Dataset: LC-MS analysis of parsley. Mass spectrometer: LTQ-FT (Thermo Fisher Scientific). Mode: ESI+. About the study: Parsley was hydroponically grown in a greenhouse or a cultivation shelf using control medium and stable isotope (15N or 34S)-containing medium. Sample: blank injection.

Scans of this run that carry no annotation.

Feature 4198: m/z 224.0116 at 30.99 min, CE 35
- 149.832 (3),
- 152.129 (9),
- 153.118 (14),
- 180.027 (5),
- 182.962 (100),
- 196.192 (4),
- 205.198 (12),
- 206.238 (5),
- 207.098 (21),
- 208.026 (12),
- 210.106 (4)

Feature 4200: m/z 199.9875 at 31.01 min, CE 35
- 158.907 (100)

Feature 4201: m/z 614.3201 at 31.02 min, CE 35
- 286.913 (81),
- 299.373 (10),
- 326.115 (12),
- 390.198 (18),
- 464.735 (13),
- 545.802 (17),
- 552.208 (19),
- 563.832 (26),
- 568.063 (13),
- 572.125 (31),
- 573.299 (5),
- 578.297 (32),
- 579.057 (48),
- 585.643 (10),
- 587.835 (9),
- 594.644 (22),
- 596.035 (100),
- 596.777 (10),
- 606.038 (14),
- 608.768 (14)

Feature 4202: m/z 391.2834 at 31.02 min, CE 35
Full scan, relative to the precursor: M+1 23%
- 149.061 (100),
- 149.923 (45),
- 167.017 (24),
- 167.948 (8),
- 261.218 (4),
- 279.741 (32),
- 301.935 (4),
- 328.752 (5),
- 346.208 (5),
- 349.418 (5),
- 350.869 (12),
- 363.666 (12),
- 374.036 (22),
- 374.858 (8),
- 376.981 (4)

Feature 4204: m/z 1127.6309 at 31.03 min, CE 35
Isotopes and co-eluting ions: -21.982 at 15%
- 1100.575 (100)

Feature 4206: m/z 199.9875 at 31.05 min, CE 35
- 158.880 (100)

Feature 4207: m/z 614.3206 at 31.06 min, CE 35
- 368.169 (12),
- 398.894 (18),
- 433.481 (18),
- 508.419 (17),
- 517.097 (6),
- 541.188 (12),
- 554.742 (3),
- 567.842 (100),
- 576.772 (8),
- 579.709 (4),
- 590.610 (42),
- 591.760 (20),
- 592.541 (31),
- 596.304 (42)

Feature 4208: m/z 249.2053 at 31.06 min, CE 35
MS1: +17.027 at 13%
- 101.019 (5),
- 114.841 (32),
- 116.985 (14),
- 172.979 (100),
- 174.881 (9),
- 193.002 (3),
- 203.110 (6),
- 208.021 (10),
- 219.063 (3),
- 231.049 (17)

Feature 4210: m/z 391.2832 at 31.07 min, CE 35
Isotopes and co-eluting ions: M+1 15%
- 149.044 (100),
- 150.080 (44),
- 166.854 (22),
- 168.024 (14),
- 279.161 (20),
- 280.081 (40),
- 293.924 (4),
- 346.233 (4),
- 347.068 (14),
- 350.903 (23),
- 354.016 (10),
- 364.059 (3),
- 365.228 (5),
- 366.177 (4),
- 368.981 (6),
- 374.092 (24),
- 375.280 (18),
- 382.687 (24),
- 386.120 (8)

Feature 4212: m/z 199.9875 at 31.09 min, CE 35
- 158.904 (100)

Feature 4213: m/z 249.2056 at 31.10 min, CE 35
- 114.892 (37),
- 116.920 (16),
- 132.972 (4),
- 173.043 (100),
- 174.971 (11),
- 193.005 (4),
- 202.972 (4),
- 207.955 (6),
- 213.264 (3),
- 221.094 (3),
- 231.096 (8)

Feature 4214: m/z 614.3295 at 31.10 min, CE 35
- 437.328 (8),
- 464.789 (15),
- 534.787 (4),
- 567.860 (69),
- 570.407 (9),
- 572.523 (22),
- 576.192 (59),
- 584.773 (10),
- 592.070 (54),
- 595.787 (23),
- 597.516 (15),
- 599.064 (15),
- 600.022 (9),
- 603.381 (34),
- 606.262 (100),
- 607.115 (27)

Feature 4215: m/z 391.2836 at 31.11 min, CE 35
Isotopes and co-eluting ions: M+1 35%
- 114.962 (4),
- 149.002 (100),
- 150.118 (58),
- 166.912 (26),
- 168.010 (5),
- 173.146 (3),
- 245.048 (4),
- 250.051 (3),
- 260.290 (11),
- 261.166 (5),
- 279.184 (6),
- 280.013 (21),
- 298.079 (5),
- 319.075 (6),
- 347.177 (4),
- 349.036 (6),
- 350.884 (10),
- 370.279 (9),
- 374.010 (37),
- 375.067 (6)

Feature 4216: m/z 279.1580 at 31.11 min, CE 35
- 148.927 (31),
- 166.942 (26),
- 201.074 (4),
- 204.799 (100),
- 233.200 (5),
- 237.955 (15),
- 261.106 (18)

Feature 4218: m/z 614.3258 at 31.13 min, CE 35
- 201.174 (11),
- 278.893 (10),
- 356.153 (14),
- 547.373 (18),
- 559.051 (33),
- 567.831 (33),
- 568.850 (18),
- 572.710 (76),
- 586.757 (11),
- 587.553 (20),
- 590.913 (14),
- 593.925 (16),
- 595.262 (74),
- 596.217 (68),
- 597.034 (24),
- 603.453 (100)

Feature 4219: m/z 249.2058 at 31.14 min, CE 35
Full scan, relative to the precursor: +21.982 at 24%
- 101.006 (9),
- 114.872 (42),
- 117.003 (13),
- 173.001 (100),
- 175.115 (8),
- 193.155 (10),
- 203.072 (5),
- 207.858 (11),
- 231.004 (17)

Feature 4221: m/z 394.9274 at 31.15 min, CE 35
- 159.039 (15),
- 161.054 (10),
- 187.145 (9),
- 224.956 (10),
- 263.244 (13),
- 264.911 (16),
- 271.224 (10),
- 278.976 (32),
- 280.966 (14),
- 281.891 (21),
- 292.215 (15),
- 293.193 (39),
- 295.150 (13),
- 320.378 (23),
- 339.200 (47),
- 349.037 (35),
- 354.123 (100),
- 356.863 (20),
- 359.143 (11),
- 366.792 (57),
- 368.785 (12),
- 371.426 (74),
- 377.348 (65)

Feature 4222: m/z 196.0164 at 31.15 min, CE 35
- 109.960 (4),
- 138.005 (100),
- 139.032 (15),
- 151.137 (6),
- 151.983 (6),
- 154.961 (64),
- 173.004 (4),
- 177.086 (4),
- 178.151 (9)

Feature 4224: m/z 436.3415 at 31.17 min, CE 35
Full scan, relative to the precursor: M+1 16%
- 149.075 (4),
- 390.432 (12),
- 391.046 (100)

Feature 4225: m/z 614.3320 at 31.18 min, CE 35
- 399.943 (14),
- 486.938 (23),
- 499.736 (13),
- 516.208 (21),
- 530.073 (17),
- 554.863 (19),
- 578.423 (51),
- 582.777 (44),
- 585.143 (28),
- 586.837 (47),
- 590.060 (52),
- 595.792 (100),
- 597.069 (87),
- 605.187 (25)

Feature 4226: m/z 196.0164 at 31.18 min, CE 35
- 110.128 (4),
- 138.007 (100),
- 139.152 (15),
- 151.025 (5),
- 151.969 (5),
- 154.846 (77),
- 172.996 (4),
- 178.156 (8)

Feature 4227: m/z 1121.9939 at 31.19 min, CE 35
- 666.142 (6),
- 667.213 (4),
- 767.133 (6),
- 778.124 (13),
- 790.244 (6),
- 878.063 (13),
- 890.228 (33),
- 970.253 (3),
- 990.198 (100),
- 991.162 (10)

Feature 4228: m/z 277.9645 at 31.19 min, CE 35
- 161.039 (3),
- 163.213 (4),
- 231.057 (4),
- 235.160 (100),
- 237.019 (54),
- 248.990 (7),
- 249.906 (4),
- 259.735 (19)

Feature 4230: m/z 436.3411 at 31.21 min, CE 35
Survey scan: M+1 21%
- 390.135 (8),
- 391.085 (100),
- 394.792 (4)

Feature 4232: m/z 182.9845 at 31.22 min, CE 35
- 141.939 (100)

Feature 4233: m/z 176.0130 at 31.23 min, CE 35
- 130.097 (9),
- 132.968 (4),
- 134.849 (74),
- 153.086 (5),
- 155.115 (9),
- 158.032 (100)

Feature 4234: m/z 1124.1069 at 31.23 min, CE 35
- 892.368 (34),
- 893.466 (39),
- 991.288 (60),
- 1009.151 (46),
- 1081.425 (100),
- 1096.527 (50),
- 1101.255 (23),
- 1106.562 (27)

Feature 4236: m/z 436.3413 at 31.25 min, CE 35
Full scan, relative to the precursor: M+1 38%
- 148.960 (5),
- 391.062 (100),
- 395.016 (6)

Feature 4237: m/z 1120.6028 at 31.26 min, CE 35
- 790.006 (62),
- 919.981 (32),
- 990.400 (24),
- 1065.411 (100),
- 1077.318 (59)

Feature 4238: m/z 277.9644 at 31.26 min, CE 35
- 176.800 (3),
- 201.116 (4),
- 232.142 (6),
- 235.226 (100),
- 236.862 (83),
- 259.151 (5),
- 260.062 (16)

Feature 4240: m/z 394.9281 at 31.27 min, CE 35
- 151.088 (3),
- 152.043 (17),
- 169.172 (15),
- 260.092 (5),
- 265.004 (12),
- 267.266 (20),
- 281.981 (12),
- 293.145 (8),
- 296.055 (9),
- 300.967 (6),
- 314.754 (11),
- 317.082 (19),
- 341.165 (6),
- 349.235 (79),
- 350.250 (14),
- 351.695 (5),
- 353.899 (31),
- 366.760 (6),
- 375.325 (6),
- 377.140 (100),
- 378.286 (24),
- 385.065 (25)

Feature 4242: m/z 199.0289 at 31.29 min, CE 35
- 67.049 (5),
- 69.066 (13),
- 71.976 (7),
- 78.989 (4),
- 81.037 (14),
- 83.057 (29),
- 86.004 (8),
- 92.962 (18),
- 94.986 (18),
- 97.077 (23),
- 100.019 (12),
- 107.048 (16),
- 109.136 (3),
- 110.022 (3),
- 110.957 (16),
- 114.042 (6),
- 121.114 (17),
- 128.048 (7),
- 135.058 (4),
- 139.022 (3),
- 157.907 (100),
- 163.055 (4),
- 181.109 (9)

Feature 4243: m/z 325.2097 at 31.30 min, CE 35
- 212.142 (3),
- 213.120 (3),
- 268.201 (38),
- 269.163 (100)

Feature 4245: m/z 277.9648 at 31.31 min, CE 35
- 176.989 (4),
- 231.870 (4),
- 235.159 (100),
- 236.191 (22),
- 237.036 (65),
- 241.250 (6),
- 255.002 (3),
- 259.944 (13)

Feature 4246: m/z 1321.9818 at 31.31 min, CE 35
- 653.832 (4),
- 666.159 (4),
- 858.419 (3),
- 866.490 (8),
- 867.278 (5),
- 876.283 (10),
- 878.132 (22),
- 958.287 (5),
- 978.031 (29),
- 990.357 (34),
- 1070.501 (4),
- 1078.029 (20),
- 1090.303 (78),
- 1170.606 (4),
- 1190.153 (100),
- 1191.263 (4)

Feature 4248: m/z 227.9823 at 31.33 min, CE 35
- 186.999 (100)

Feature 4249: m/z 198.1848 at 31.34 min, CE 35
- 66.939 (25),
- 69.020 (34),
- 72.069 (26),
- 79.017 (23),
- 80.992 (43),
- 83.020 (95),
- 85.043 (11),
- 85.998 (16),
- 92.998 (38),
- 95.006 (44),
- 96.913 (100),
- 100.082 (26),
- 107.046 (63),
- 109.092 (18),
- 110.980 (24),
- 114.076 (27),
- 121.110 (52),
- 123.113 (7),
- 123.983 (6),
- 125.070 (16),
- 128.140 (26),
- 135.086 (15),
- 139.084 (9),
- 156.105 (17),
- 156.905 (90),
- 163.162 (16),
- 180.199 (33),
- 181.050 (7)

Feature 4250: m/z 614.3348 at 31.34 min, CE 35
- 426.919 (10),
- 443.902 (7),
- 494.136 (5),
- 515.740 (52),
- 525.079 (24),
- 568.086 (18),
- 570.970 (22),
- 572.439 (13),
- 577.734 (26),
- 578.516 (5),
- 587.463 (7),
- 591.621 (24),
- 595.975 (100),
- 596.939 (68),
- 599.854 (5),
- 601.422 (26)

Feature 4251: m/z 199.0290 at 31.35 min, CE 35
- 66.950 (5),
- 69.012 (17),
- 72.028 (6),
- 78.954 (8),
- 81.031 (17),
- 83.034 (29),
- 85.982 (6),
- 93.029 (11),
- 94.959 (16),
- 96.037 (4),
- 96.986 (26),
- 100.061 (9),
- 107.054 (19),
- 109.065 (3),
- 111.080 (24),
- 114.077 (13),
- 121.067 (19),
- 125.096 (6),
- 128.135 (6),
- 135.036 (5),
- 156.040 (4),
- 157.957 (100),
- 163.183 (4),
- 180.182 (6),
- 181.164 (10)

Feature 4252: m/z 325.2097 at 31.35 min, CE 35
- 268.175 (65),
- 269.251 (100),
- 306.972 (3)

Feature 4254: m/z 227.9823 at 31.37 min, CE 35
- 186.886 (100)

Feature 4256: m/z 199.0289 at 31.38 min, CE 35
- 66.973 (8),
- 69.055 (17),
- 71.082 (5),
- 79.104 (7),
- 81.056 (17),
- 82.953 (29),
- 84.017 (3),
- 85.058 (3),
- 86.050 (7),
- 93.054 (14),
- 95.112 (16),
- 97.038 (30),
- 98.079 (5),
- 100.011 (12),
- 107.028 (17),
- 109.050 (5),
- 111.023 (22),
- 121.046 (16),
- 124.011 (3),
- 125.007 (7),
- 135.056 (5),
- 158.001 (100),
- 163.134 (6),
- 180.095 (3),
- 181.154 (8)

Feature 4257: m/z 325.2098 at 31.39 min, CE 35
- 213.152 (4),
- 268.240 (45),
- 269.193 (100)

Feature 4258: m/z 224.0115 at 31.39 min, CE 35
- 153.085 (17),
- 167.008 (5),
- 183.001 (100),
- 207.135 (24),
- 208.080 (12)

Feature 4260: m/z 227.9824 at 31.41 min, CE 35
- 186.897 (100)

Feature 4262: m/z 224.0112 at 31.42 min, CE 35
- 152.042 (9),
- 153.040 (16),
- 179.960 (3),
- 181.103 (5),
- 182.955 (100),
- 195.950 (3),
- 200.859 (6),
- 205.116 (6),
- 206.152 (8),
- 207.055 (15),
- 208.056 (11),
- 209.161 (10)

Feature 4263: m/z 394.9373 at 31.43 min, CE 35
- 133.109 (34),
- 150.055 (21),
- 227.036 (33),
- 238.956 (24),
- 261.249 (17),
- 262.949 (34),
- 265.136 (12),
- 277.929 (8),
- 281.740 (9),
- 282.836 (26),
- 286.982 (17),
- 292.908 (22),
- 299.106 (14),
- 311.052 (17),
- 319.191 (12),
- 331.124 (31),
- 332.655 (22),
- 334.849 (61),
- 336.388 (20),
- 339.128 (53),
- 348.707 (40),
- 349.366 (22),
- 350.964 (23),
- 351.876 (14),
- 352.739 (12),
- 354.039 (71),
- 358.204 (9),
- 377.195 (100)

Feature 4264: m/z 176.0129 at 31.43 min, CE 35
- 117.057 (4),
- 120.091 (6),
- 130.020 (14),
- 132.999 (6),
- 134.148 (4),
- 134.877 (76),
- 136.906 (7),
- 147.931 (12),
- 149.022 (3),
- 153.007 (9),
- 158.033 (100),
- 159.114 (3),
- 166.822 (9)

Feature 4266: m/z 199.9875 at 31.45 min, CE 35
- 158.850 (100)

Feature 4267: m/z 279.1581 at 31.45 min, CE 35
- 148.941 (58),
- 166.954 (45),
- 205.086 (100),
- 233.009 (4),
- 237.080 (8),
- 237.931 (19),
- 261.130 (23)

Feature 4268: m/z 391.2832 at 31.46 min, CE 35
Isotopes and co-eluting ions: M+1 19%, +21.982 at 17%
- 113.102 (5),
- 140.090 (7),
- 149.018 (100),
- 149.981 (32),
- 166.941 (24),
- 168.130 (17),
- 224.264 (3),
- 261.309 (3),
- 279.029 (8),
- 280.072 (29),
- 303.139 (10),
- 311.286 (6),
- 321.190 (5),
- 345.937 (3),
- 364.722 (6),
- 373.939 (12),
- 377.811 (4)
